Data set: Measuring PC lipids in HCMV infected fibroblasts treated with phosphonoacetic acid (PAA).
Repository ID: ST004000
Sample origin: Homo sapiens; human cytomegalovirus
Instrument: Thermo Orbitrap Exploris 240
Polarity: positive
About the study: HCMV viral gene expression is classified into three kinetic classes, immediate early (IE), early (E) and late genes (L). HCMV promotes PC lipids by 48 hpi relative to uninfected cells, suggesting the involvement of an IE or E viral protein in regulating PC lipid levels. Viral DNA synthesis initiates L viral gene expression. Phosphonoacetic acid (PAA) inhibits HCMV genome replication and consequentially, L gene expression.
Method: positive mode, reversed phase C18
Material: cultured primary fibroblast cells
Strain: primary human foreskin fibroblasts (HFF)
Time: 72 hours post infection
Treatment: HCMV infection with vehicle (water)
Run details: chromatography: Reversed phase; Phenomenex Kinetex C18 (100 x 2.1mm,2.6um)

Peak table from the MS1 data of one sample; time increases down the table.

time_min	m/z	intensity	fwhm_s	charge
13.69	386.3784	1.0e5	6	-
13.69	610.6244	1.0e5	32	-
13.69	262.1519	8.1e4	11	-
13.70	735.7014	1.3e5	6	-
13.70	593.5979	1.1e5	16	-
13.70	570.4574	9.9e4	29	-
13.70	906.2590	9.7e4	31	1
13.70	700.2536	8.7e4	19	-
13.72	1514.4414	1.2e5	4	-
13.73	1000.9269	1.1e5	8	1
13.73	467.4937	9.2e4	81	-
13.73	611.1847	8.7e4	35	-
13.73	468.0050	8.1e4	45	-
13.73	575.1752	7.7e4	8	-
13.73	438.3787	7.6e4	17	-
13.75	936.8954	4.2e5	5	1
13.75	1042.9728	9.6e4	6	-
13.75	719.4359	9.5e4	16	-
13.75	547.4184	7.9e4	14	-
13.77	834.8057	6.8e5	6	1
13.77	783.6989	5.3e5	6	1
13.77	848.8214	5.1e5	7	1
13.77	805.7541	2.5e5	6	1
13.77	978.9423	1.9e5	5	1
13.77	1038.9427	9.8e4	16	-
13.78	1047.0039	7.3e5	8	1
13.78	626.2820	9.4e4	24	-
13.80	1004.9575	5.6e5	7	1
13.80	1018.9741	3.1e5	7	1
13.80	854.7748	2.3e5	6	1
13.80	897.8254	8.0e4	4	-
13.80	691.4051	7.0e4	11	-
13.80	624.8469	7.0e4	31	-
13.81	967.8662	1.7e5	6	1
13.83	489.3126	8.7e4	16	-
13.83	498.2435	7.2e4	12	-
13.83	499.4357	6.5e4	8	-
13.85	1073.0204	9.2e5	7	1
13.85	1030.9732	7.5e5	8	1
13.85	1044.9895	4.9e5	8	1
13.85	993.8816	1.7e5	9	-
13.85	778.5541	1.1e5	16	-
13.85	443.2193	9.6e4	18	-
13.85	1009.8558	8.5e4	5	-
13.86	1059.0039	5.8e5	7	1
13.86	994.8857	1.9e5	7	-
13.86	300.0722	9.5e4	34	-
13.86	724.5337	6.9e4	10	-
13.86	574.4463	6.5e4	13	-
13.88	793.7589	7.2e4	9	-
13.88	796.7895	6.8e4	5	-
13.89	766.7435	5.9e5	6	1
13.89	1099.0360	3.8e5	7	1
13.89	808.7908	3.6e5	6	1
13.89	804.7591	3.4e5	6	-
13.89	850.8370	3.0e5	6	1
13.89	1085.0213	2.1e5	8	1
13.89	771.6990	2.0e5	5	1
13.89	837.8251	1.4e5	6	-
13.89	846.8057	1.1e5	6	1
13.89	550.4102	1.1e5	27	-
13.89	545.4394	9.9e4	17	-
13.89	230.2114	8.5e4	34	-
13.89	211.1935	7.9e4	28	-
13.89	206.1903	7.5e4	17	-
13.89	209.1649	7.2e4	7	-
13.89	888.8524	7.1e4	5	-
13.91	1014.9419	7.4e5	7	1
13.91	1056.9896	3.2e5	6	1
13.91	1071.0049	2.1e5	6	1
13.91	1019.8985	1.1e5	6	1
13.91	240.2323	8.3e4	16	-
13.93	707.4912	7.1e4	14	-
13.94	872.6514	8.7e4	8	-
13.94	468.3889	8.4e4	21	-
13.94	685.4353	8.2e4	13	-
13.94	389.2689	6.9e4	15	-
13.96	687.2017	8.1e4	26	-
13.96	561.1591	7.6e4	5	-
13.96	906.2593	7.3e4	11	-
13.98	920.9008	1.8e5	6	1
13.98	976.9271	1.2e5	7	1
13.98	872.8218	1.0e5	5	-
13.98	217.1071	8.0e4	9	-
13.99	990.9771	8.2e4	7	-
14.01	830.7746	2.2e5	6	1
14.01	1004.9928	1.5e5	6	-
14.01	221.1172	7.9e4	8	-
14.02	950.8887	2.2e5	5	1
14.02	946.9154	1.7e5	10	1
14.02	1002.9422	1.5e5	9	1
14.02	624.2361	8.8e4	8	-
14.02	544.1375	6.4e4	15	-
14.04	564.4257	1.1e5	23	-
14.04	1040.9578	1.0e5	15	-
14.04	582.8621	8.8e4	33	-
14.06	1041.9588	1.3e5	15	-
14.06	562.4464	1.0e5	66	-
14.06	467.3824	1.0e5	20	-
14.06	724.5337	8.5e4	29	-
14.06	438.3789	7.4e4	13	-
14.07	796.7906	5.7e5	5	1
14.07	810.8064	3.4e5	5	1
14.07	890.8903	1.2e5	8	-
14.07	614.4832	1.1e5	13	-
14.09	1517.4682	6.9e5	4	1
14.09	754.7435	6.9e5	6	1
14.09	856.7901	6.4e5	5	1
14.09	759.6989	4.6e5	5	1
14.09	898.8375	2.4e5	5	-
14.09	1523.4286	2.1e5	4	-
14.09	311.2346	1.4e5	10	-
14.09	726.5022	1.1e5	15	-
14.09	753.5683	9.8e4	14	-
14.09	431.2376	7.9e4	17	-
14.09	496.4198	7.1e4	16	-
14.10	807.7707	8.0e5	7	1
14.10	801.6884	4.7e5	6	1
14.10	1549.4427	4.2e5	5	1
14.10	1175.9917	3.6e5	5	1
14.10	1548.4399	2.7e5	5	-
14.10	1171.0361	2.5e5	4	-
14.10	763.7329	2.3e5	5	1
14.10	458.4203	2.0e5	9	-
14.10	546.4514	1.6e5	20	-
14.10	1132.0768	1.6e5	5	1
14.10	1020.9909	1.4e5	4	-
14.10	240.2323	1.2e5	8	-
14.10	386.3781	1.1e5	6	-
14.10	207.1856	1.1e5	10	-
14.10	680.7028	9.8e4	21	-
14.10	610.6243	9.1e4	40	-
14.10	821.1898	7.6e4	14	-
14.12	964.9265	4.9e5	6	1
14.12	1049.0186	2.7e5	7	1
14.12	1006.9728	1.7e5	5	-
14.12	699.2557	9.1e4	109	-
14.12	712.4861	7.0e4	24	-
14.12	497.3817	7.0e4	29	-
14.12	498.2431	6.9e4	13	-
14.14	318.2444	1.1e5	13	-
14.14	530.4201	9.6e4	29	-
14.14	558.4516	8.7e4	34	-
14.15	1075.0358	5.4e5	8	1
14.15	906.2592	1.0e5	15	1
14.15	453.4778	9.4e4	66	-
14.15	550.4101	9.1e4	31	-
14.15	562.4466	7.6e4	8	-
14.15	459.4234	7.0e4	5	-
14.15	520.4359	6.7e4	33	-
14.17	1032.9890	5.3e5	6	1
14.17	871.6476	1.8e5	11	1
14.17	996.9008	1.2e5	4	-
14.17	924.8533	1.0e5	5	-
14.17	230.2114	8.2e4	10	-
14.17	835.2395	7.9e4	42	-
14.17	695.7215	7.4e4	9	-
14.17	556.4414	7.0e4	25	-
14.17	760.8214	6.6e4	11	-
14.17	556.2549	6.6e4	9	-
14.18	806.7748	4.5e5	7	-
14.18	1061.0193	4.4e5	7	1
14.18	848.8217	2.1e5	6	1
14.18	811.7298	1.6e5	6	-
14.18	862.8374	1.5e5	11	-
14.18	890.8689	1.4e5	5	1
14.18	238.1026	7.1e4	19	-
14.18	612.1824	6.8e4	21	-
14.20	1047.0056	3.0e5	8	1
14.20	1073.0208	2.2e5	7	1
14.20	294.9388	1.9e5	46	-
14.20	966.8994	8.3e4	5	-
14.22	1016.9577	9.3e5	8	1
14.22	1101.0511	3.9e5	9	1
14.22	1059.0047	3.5e5	7	1
14.22	1087.0359	2.9e5	9	1
14.22	882.8059	2.0e5	8	1
14.22	876.8528	8.5e4	7	-
14.23	1021.9142	1.1e5	6	1
14.23	438.3787	6.9e4	18	-
14.25	1042.9735	2.7e5	8	1
14.25	517.4463	8.9e4	15	-
14.25	718.8378	8.3e4	6	-
14.25	705.4207	7.0e4	17	-
14.25	685.4357	6.6e4	13	-
14.26	1085.0213	1.5e5	6	1
14.26	1127.0676	1.2e5	8	1
14.26	1113.0524	7.4e4	8	-
14.26	1099.0369	6.9e4	7	-
14.28	352.8975	1.4e5	46	-
14.28	512.4153	8.2e4	40	-
14.30	832.7901	1.8e5	6	1
14.30	783.7784	1.1e5	4	-
14.30	874.8369	9.1e4	4	-
14.30	431.2377	8.1e4	46	-
14.30	221.1172	7.2e4	16	-
14.30	209.0808	6.4e4	7	-
14.31	794.7746	3.9e5	5	1
14.31	836.8219	2.4e5	5	-
14.31	878.8683	2.0e5	8	1
